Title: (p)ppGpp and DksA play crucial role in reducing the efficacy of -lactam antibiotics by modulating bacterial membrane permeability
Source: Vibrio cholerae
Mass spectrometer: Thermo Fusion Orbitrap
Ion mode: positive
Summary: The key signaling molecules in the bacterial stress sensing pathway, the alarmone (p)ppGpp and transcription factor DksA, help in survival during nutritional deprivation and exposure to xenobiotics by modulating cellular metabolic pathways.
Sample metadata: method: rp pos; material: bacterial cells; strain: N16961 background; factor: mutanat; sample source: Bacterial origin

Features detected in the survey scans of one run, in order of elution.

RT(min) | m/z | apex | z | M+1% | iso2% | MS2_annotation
0.55 | 72.081 | 1.7e6 | 1 | 5 | - |
0.55 | 119.019 | 1.6e6 | 1 | 15 | 17 |
0.55 | 105.003 | 1.3e6 | 1 | 15 | 18 |
0.55 | 89.107 | 1.3e6 | 1 | 6 | - |
0.55 | 86.993 | 9.0e5 | - | - | - |
0.55 | 101.009 | 6.9e5 | - | - | - |
0.55 | 132.150 | 5.8e5 | 1 | 8 | - |
0.55 | 132.998 | 5.0e5 | - | - | - |
0.55 | 133.035 | 4.5e5 | - | - | - |
0.55 | 84.960 | 3.7e5 | - | - | - |
0.55 | 147.014 | 3.0e5 | - | - | - |
0.55 | 102.970 | 2.9e5 | - | - | - |
0.55 | 103.123 | 2.7e5 | - | - | - | C5H15N2+
0.55 | 86.097 | 2.1e5 | - | - | - |
0.55 | 285.191 | 1.8e5 | - | - | - |
0.55 | 151.009 | 1.5e5 | - | - | - |
0.55 | 128.019 | 1.4e5 | - | - | - |
0.55 | 116.986 | 1.4e5 | - | - | - |
0.55 | 148.976 | 1.2e5 | - | - | - |
0.55 | 103.006 | 1.1e5 | - | - | - |
0.55 | 137.030 | 1.1e5 | - | - | - |
0.55 | 123.014 | 1.0e5 | - | - | - |
0.55 | 146.165 | 9.7e4 | - | - | - |
0.55 | 130.965 | 7.6e4 | - | - | - |
0.55 | 145.035 | 7.2e4 | - | - | - |
0.55 | 120.981 | 6.3e4 | - | - | - |
0.57 | 147.113 | 6.1e4 | - | - | - |
0.57 | 157.082 | 5.2e4 | - | - | - |
0.60 | 90.977 | 1.3e6 | - | - | - |
0.60 | 297.240 | 3.5e5 | 1 | 16 | - |
0.60 | 283.224 | 2.0e5 | 1 | 14 | - |
0.60 | 136.073 | 1.2e5 | - | - | - |
0.60 | 309.204 | 9.4e4 | 1 | 18 | - |
0.63 | 239.198 | 1.3e6 | 1 | 14 | - |
0.63 | 467.102 | 2.7e5 | 1 | 28 | 20 |
0.63 | 111.089 | 2.2e5 | - | - | - |
0.63 | 393.083 | 1.5e5 | 1 | 24 | - |
0.63 | 155.068 | 1.4e5 | - | - | - |
0.63 | 161.094 | 7.6e4 | - | - | - |
0.63 | 255.157 | 6.8e4 | - | - | - |
0.63 | 141.089 | 6.1e4 | - | - | - |
0.63 | 175.109 | 4.3e4 | - | - | - |
0.66 | 80.948 | 2.4e6 | - | - | - |
0.66 | 256.821 | 1.8e6 | - | - | - |
0.66 | 174.160 | 1.5e6 | - | - | - |
0.66 | 254.824 | 1.4e6 | - | - | - |
0.66 | 314.779 | 1.1e6 | - | - | - |
0.66 | 206.894 | 1.1e6 | - | - | - |
0.66 | 258.818 | 8.4e5 | - | - | - |
0.66 | 82.945 | 8.1e5 | - | - | - |
0.66 | 138.907 | 7.2e5 | - | - | - |
0.66 | 208.891 | 7.0e5 | - | - | - |
0.66 | 196.865 | 7.0e5 | - | - | - |
0.66 | 198.862 | 6.9e5 | - | - | - |
0.66 | 140.904 | 4.6e5 | - | - | - |
0.66 | 239.223 | 8.8e4 | - | - | - |
0.69 | 175.119 | 1.3e5 | - | - | - |
0.72 | 170.043 | 7.7e5 | - | - | - |
0.72 | 175.144 | 6.6e5 | - | - | - | C8H19N2O2+
0.72 | 188.176 | 2.3e5 | - | - | - |
0.72 | 399.145 | 2.2e5 | - | - | - | S-adenosyl-L-methionine, C15H22N6O5S [M+H]+
0.72 | 147.076 | 5.2e4 | - | - | - |
0.72 | 90.055 | 4.8e4 | - | - | - |
0.75 | 148.061 | 2.5e6 | 1 | 6 | - | C5H9NO4 [M+H]+
0.75 | 130.050 | 3.1e5 | - | - | - |
0.75 | 203.053 | 2.1e5 | - | - | - |
0.75 | 98.984 | 1.2e5 | - | - | - |
0.75 | 102.055 | 7.0e4 | - | - | - |
0.78 | 115.037 | 2.6e5 | - | - | - |
0.78 | 117.102 | 1.7e5 | - | - | - |
0.78 | 608.089 | 1.6e5 | 1 | 19 | - |
0.78 | 391.182 | 1.6e5 | - | - | - | C15H27N4O8+
0.78 | 244.079 | 1.3e5 | - | - | - |
0.78 | 630.071 | 9.9e4 | - | - | - |
0.78 | 100.076 | 7.9e4 | - | - | - |
0.78 | 404.026 | 5.0e4 | - | - | - |
0.78 | 652.053 | 4.3e4 | - | - | - |
0.81 | 116.071 | 1.3e6 | - | - | - |
0.81 | 315.588 | 6.8e5 | 2 | 22 | - |
0.81 | 630.168 | 5.6e5 | 1 | 20 | - | C19H34N7O13P2+
0.81 | 325.113 | 3.0e5 | - | - | - |
0.81 | 235.092 | 2.0e5 | - | - | - |
0.81 | 283.105 | 2.0e5 | - | - | - |
0.81 | 490.177 | 1.5e5 | - | - | - |
0.81 | 427.095 | 1.4e5 | - | - | - |
0.81 | 127.039 | 9.6e4 | - | - | - |
0.81 | 70.065 | 8.6e4 | - | - | - |
0.81 | 204.087 | 7.3e4 | - | - | - |
0.81 | 251.142 | 7.0e4 | - | - | - | C10H23N2O3S+
0.81 | 145.050 | 6.2e4 | - | - | - |
0.81 | 222.097 | 5.4e4 | - | - | - |
0.81 | 261.037 | 5.4e4 | - | - | - |
0.84 | 365.106 | 4.1e6 | 1 | 13 | 2 |
0.84 | 131.118 | 1.5e6 | - | - | - | C6H15N2O+
0.84 | 114.091 | 3.7e5 | - | - | - | C6H12NO+
0.84 | 360.150 | 3.0e5 | - | - | - |
0.84 | 348.070 | 2.7e5 | - | - | - | C10H15N5O7P+
0.84 | 423.064 | 1.3e5 | 1 | 13 | 31 |
0.84 | 381.079 | 1.3e5 | - | - | - |
0.84 | 246.127 | 1.1e5 | - | - | - |
0.84 | 427.076 | 5.6e4 | - | - | - |
0.84 | 249.108 | 4.4e4 | - | - | - |
0.84 | 527.158 | 4.3e4 | - | - | - |
0.93 | 157.011 | 9.7e4 | - | - | - |
0.99 | 189.073 | 7.7e4 | - | - | - |
0.99 | 347.025 | 4.7e4 | - | - | - |
1.05 | 101.003 | 7.9e5 | 1 | 2 | - |
1.05 | 157.035 | 7.8e5 | 1 | 5 | 10 | C4H13O2S2+
1.05 | 246.127 | 1.8e5 | 1 | 22 | 5 | C10H20N3O2S+
1.05 | 179.017 | 1.4e5 | - | - | - |
1.05 | 462.220 | 1.4e5 | 1 | 19 | - |
1.05 | 231.613 | 1.4e5 | 2 | 15 | - |
1.05 | 240.988 | 6.6e4 | - | - | - |
1.05 | 162.974 | 5.6e4 | - | - | - |
1.08 | 79.021 | 8.9e6 | 1 | 2 | 4 |
1.08 | 80.021 | 7.0e4 | - | - | - |
1.11 | 118.086 | 1.4e6 | 1 | 6 | - |
1.11 | 72.081 | 3.1e5 | 1 | 5 | - |
1.11 | 196.100 | 6.2e4 | - | - | - |
1.14 | 349.054 | 3.0e5 | 1 | 10 | 2 |
1.14 | 189.123 | 1.9e5 | 1 | 8 | - | C8H16N2O3 [M+H]+
1.17 | 364.065 | 3.2e5 | 1 | 11 | - |
1.17 | 136.062 | 8.3e4 | - | - | - | C5H6N5+
1.19 | 348.071 | 9.6e5 | 1 | 11 | 1 |
1.19 | 152.057 | 4.2e5 | 1 | 6 | - |
1.19 | 174.039 | 1.2e5 | - | - | - |
1.19 | 370.052 | 6.3e4 | 1 | 11 | - |
1.19 | 149.003 | 5.7e4 | - | - | - |
1.19 | 441.111 | 4.6e4 | - | - | - |
1.22 | 113.035 | 1.9e5 | 1 | 4 | 2 |
1.22 | 245.063 | 1.4e5 | 1 | 10 | - |
1.22 | 231.098 | 4.7e4 | - | - | - |
1.25 | 249.108 | 9.6e4 | 1 | 11 | - |
1.28 | 198.037 | 4.5e4 | - | - | - |
1.31 | 308.091 | 1.2e6 | 1 | 11 | 4 |
1.31 | 330.073 | 1.1e5 | 1 | 12 | 5 |
1.31 | 251.070 | 6.0e4 | - | - | - | gamma-Glutamylcysteine, C8H14N2O5S [M+H]+
1.31 | 102.970 | 4.9e4 | - | - | - |
1.37 | 124.039 | 5.0e6 | 1 | 6 | - |
1.37 | 150.059 | 8.0e5 | 1 | 6 | - | Methionine, C5H11NO2S [M+H]+
1.37 | 139.050 | 1.7e5 | 1 | 8 | - | C6H7N2O2+
1.37 | 133.032 | 1.1e5 | - | - | - | C5H9O2S+
1.37 | 104.053 | 4.2e4 | - | - | - |
1.58 | 245.063 | 1.0e5 | 1 | 7 | - |
1.61 | 216.171 | 3.2e5 | 1 | 11 | - | C10H22N3O2+
1.61 | 215.016 | 7.0e4 | - | - | - |
1.73 | 137.046 | 1.0e6 | 1 | 6 | - |
1.73 | 295.066 | 2.7e5 | 1 | 11 | - | C10H8N8NaO2+
1.73 | 159.028 | 2.3e5 | 1 | 6 | - |
1.73 | 273.084 | 1.2e5 | 1 | 13 | - | C10H9N8O2+
1.79 | 130.050 | 9.7e4 | 1 | 6 | - | C5H8NO3+
1.84 | 245.113 | 5.3e4 | 1 | 12 | - |
1.90 | 127.112 | 4.6e4 | - | - | - | C8H15O+
1.90 | 165.091 | 4.2e4 | - | - | - |
1.96 | 158.154 | 4.6e4 | - | - | - |
1.99 | 102.970 | 7.5e4 | - | - | - |
2.02 | 248.032 | 1.6e5 | 1 | 9 | - | Pyridoxal 5'-phosphate, C8H10NO6P [M+H]+
2.05 | 332.076 | 6.8e4 | - | - | - |
2.08 | 222.157 | 7.6e4 | - | - | - |
2.11 | 217.118 | 4.3e4 | - | - | - |
2.14 | 202.180 | 2.5e5 | 1 | 12 | - | 4-Hydroxy-1-(2-hydroxyethyl)-2,2,6,6-tetramethylpiperidine, C11H23NO2 [M+H]+
2.17 | 275.007 | 1.5e5 | 1 | 9 | - |
2.17 | 393.034 | 1.0e5 | - | - | - |
2.17 | 259.030 | 4.7e4 | - | - | - |
2.20 | 101.023 | 2.0e5 | 1 | 5 | - |
2.20 | 141.016 | 9.6e4 | - | - | - |
2.20 | 162.998 | 4.9e4 | - | - | - |
2.20 | 115.039 | 4.8e4 | - | - | - |
2.23 | 73.065 | 7.7e4 | - | - | - |
2.26 | 223.064 | 1.9e5 | - | - | - |
2.26 | 89.060 | 7.4e4 | - | - | - | C4H9O2+
2.26 | 99.081 | 6.7e4 | - | - | - | C6H11O+
2.29 | 221.154 | 4.6e5 | - | - | - | C14H21O2+
2.35 | 389.112 | 7.5e4 | 1 | 21 | - |
2.38 | 109.101 | 5.7e4 | 1 | 12 | - |
2.43 | 113.035 | 2.1e5 | 1 | 5 | 4 |
2.46 | 267.059 | 2.4e5 | 1 | 10 | 1 |
2.46 | 245.077 | 2.1e5 | 1 | 10 | - |
2.52 | 182.081 | 7.9e5 | 1 | 10 | 1 | Tyrosine, C9H11NO3 [M+H]+
2.52 | 165.055 | 7.7e4 | 1 | 12 | - |
2.52 | 136.076 | 4.4e4 | 1 | 9 | - | C8H10NO+
2.58 | 132.102 | 1.4e6 | 1 | 8 | 1 |
2.58 | 86.097 | 3.2e5 | - | - | - | C5H12N+
2.73 | 121.065 | 7.5e4 | 1 | 11 | - |
2.85 | 132.102 | 3.0e6 | 1 | 6 | - |
2.85 | 86.097 | 5.1e5 | 1 | 6 | - |
2.88 | 176.038 | 7.6e4 | 1 | 7 | 7 | C6H10NO3S+
3.00 | 259.092 | 9.3e4 | 1 | 10 | - |
3.03 | 297.082 | 1.0e5 | - | - | - |
3.08 | 307.083 | 3.5e5 | 2 | 22 | - |
3.08 | 613.159 | 8.5e4 | 1 | 23 | 8 |
3.17 | 153.128 | 4.2e5 | - | - | - |
3.17 | 155.143 | 4.7e4 | - | - | - |
3.26 | 85.101 | 5.7e4 | - | - | - |
3.29 | 154.131 | 4.9e4 | - | - | - |
3.32 | 371.101 | 1.0e6 | - | - | - |
3.32 | 372.100 | 2.2e5 | - | - | - |
3.32 | 373.098 | 1.7e5 | - | - | - |
3.50 | 152.057 | 1.6e5 | 1 | 5 | - | C5H6N5O+
3.50 | 284.099 | 1.5e5 | 1 | 11 | - | Guanosine, C10H13N5O5 [M+H]+
